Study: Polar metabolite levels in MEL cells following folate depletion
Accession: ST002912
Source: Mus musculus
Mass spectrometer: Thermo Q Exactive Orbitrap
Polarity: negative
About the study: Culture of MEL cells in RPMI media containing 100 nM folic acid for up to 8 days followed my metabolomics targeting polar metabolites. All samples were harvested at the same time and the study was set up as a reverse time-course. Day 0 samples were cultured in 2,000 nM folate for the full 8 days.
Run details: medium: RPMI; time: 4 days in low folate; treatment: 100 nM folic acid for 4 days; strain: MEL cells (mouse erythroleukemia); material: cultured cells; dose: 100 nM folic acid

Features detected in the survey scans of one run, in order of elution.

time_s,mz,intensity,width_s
1196,390.806,6.3e4,22
1196,179.930,6.3e4,22
1196,522.756,6.1e4,22
1196,654.598,6.0e4,13
1196,814.559,5.6e4,20
1196,214.937,5.3e4,26
1196,232.893,5.0e4,29
1196,182.927,4.4e4,10
1196,690.595,4.2e4,17
1196,724.593,4.1e4,22
1196,474.750,4.1e4,9
1196,370.806,3.9e4,29
1196,712.573,3.9e4,9
1196,159.966,3.8e4,20
1196,320.824,3.6e4,19
1196,798.586,3.6e4,17
1196,518.737,3.6e4,12
1196,706.614,3.5e4,7
1196,228.849,3.2e4,20
1196,408.762,3.0e4,9
1196,362.861,2.8e4,19
1198,398.819,5.2e5,23
1198,612.646,4.7e5,22
1198,301.829,2.1e5,17
1198,712.603,1.8e5,19
1198,334.839,1.7e5,23
1198,516.683,1.6e5,19
1198,696.629,1.2e5,20
1198,252.893,1.1e5,20
1198,434.796,9.9e4,17
1198,850.518,9.8e4,16
1198,616.642,7.8e4,22
1198,890.471,7.6e4,19
1198,852.517,6.5e4,20
1198,303.827,5.9e4,23
1198,261.910,5.3e4,28
1198,692.593,5.2e4,15
1198,500.774,5.1e4,16
1198,120.962,4.7e4,29
1198,132.937,4.7e4,29
1198,774.604,4.3e4,9
1198,535.700,4.1e4,13
1199,650.602,3.2e5,19
1199,116.964,3.2e5,35
1199,236.874,2.2e5,22
1199,116.956,2.2e5,13
1199,568.654,1.8e5,22
1199,98.949,1.8e5,12
1199,576.687,1.5e5,19
1199,160.956,1.2e5,16
1199,256.871,1.2e5,25
1199,788.516,1.1e5,17
1199,888.473,9.6e4,15
1199,158.912,9.2e4,22
1199,198.915,7.3e4,22
1199,219.883,6.7e4,19
1199,598.733,6.6e4,16
1199,926.428,5.2e4,16
1199,575.689,4.9e4,15
1199,100.965,4.6e4,40
1199,244.894,4.5e4,10
1199,708.568,3.7e4,13
1199,496.753,3.4e4,23
1199,72.991,3.1e4,23
1201,117.963,4.6e5,38
1201,116.963,2.7e5,32
1201,262.904,2.4e5,26
1201,636.690,2.0e5,19
1201,236.872,1.9e5,26
1201,117.002,1.2e5,22
1201,141.974,1.1e5,17
1201,97.984,1.0e5,34
1201,872.500,9.9e4,19
1201,339.820,8.8e4,15
1201,236.878,8.8e4,23
1201,270.849,8.6e4,29
1201,202.902,8.1e4,25
1201,790.515,7.6e4,16
1201,513.690,6.0e4,20
1201,236.982,5.5e4,25
1201,234.904,5.4e4,35
1201,119.961,4.9e4,32
1201,578.685,4.8e4,15
1201,316.850,4.7e4,32
1201,534.710,4.5e4,17
1201,310.839,4.5e4,16
1201,685.640,4.5e4,16
1201,716.602,4.3e4,19
1201,161.018,4.2e4,28
1201,600.731,3.9e4,15
1201,258.885,3.8e4,25
1201,524.709,3.8e4,13
1201,546.674,3.3e4,12
1201,675.649,2.9e4,19
1201,96.989,2.5e4,9
1202,218.915,2.0e5,28
1202,254.864,1.5e5,37
1202,124.041,1.2e5,101
1202,188.903,7.6e4,32
1202,763.582,2.6e4,13
1204,116.917,1.1e5,23
1204,156.920,9.5e4,10
1204,154.911,6.3e4,13
1204,399.823,2.8e4,10
1204,515.688,2.6e4,10
1205,158.971,1.2e5,37
1205,116.969,4.7e4,37
1205,215.980,4.3e4,20
1205,192.916,3.4e4,28
1207,194.950,1.4e5,46
1207,116.919,9.4e4,17
1207,392.775,3.5e4,13
1207,266.893,3.4e4,23
1208,176.939,7.8e4,37
1208,705.615,3.2e4,10
1209,172.918,2.3e5,50
1209,130.088,1.8e5,93
1209,117.955,9.4e4,53
1209,160.957,8.1e4,22
1209,276.896,6.2e4,37
1211,116.955,2.1e5,10
1211,163.951,2.9e4,7
1212,116.956,1.4e5,13
1214,99.009,1.6e5,37
1215,134.048,8.9e4,77
1218,120.973,4.4e5,18
1218,210.927,8.9e4,62
1221,190.036,5.0e4,66
1221,117.003,2.8e4,11
1224,128.036,2.9e5,66
1224,111.009,2.6e5,34
1226,90.972,2.3e5,28
1232,464.765,6.6e4,18
1233,90.972,2.2e5,6
1233,382.820,7.5e4,23
1233,162.941,4.5e4,36
1235,128.036,2.8e5,18
1235,110.025,2.7e5,14
1235,101.025,2.2e5,8
1238,147.030,1.3e5,103
1240,448.791,5.0e4,20
1241,90.972,2.3e5,11
1241,154.960,1.0e5,26
1243,116.929,2.4e5,17
1249,96.970,1.9e5,35
1250,101.025,2.4e5,8
1252,134.048,5.2e4,6
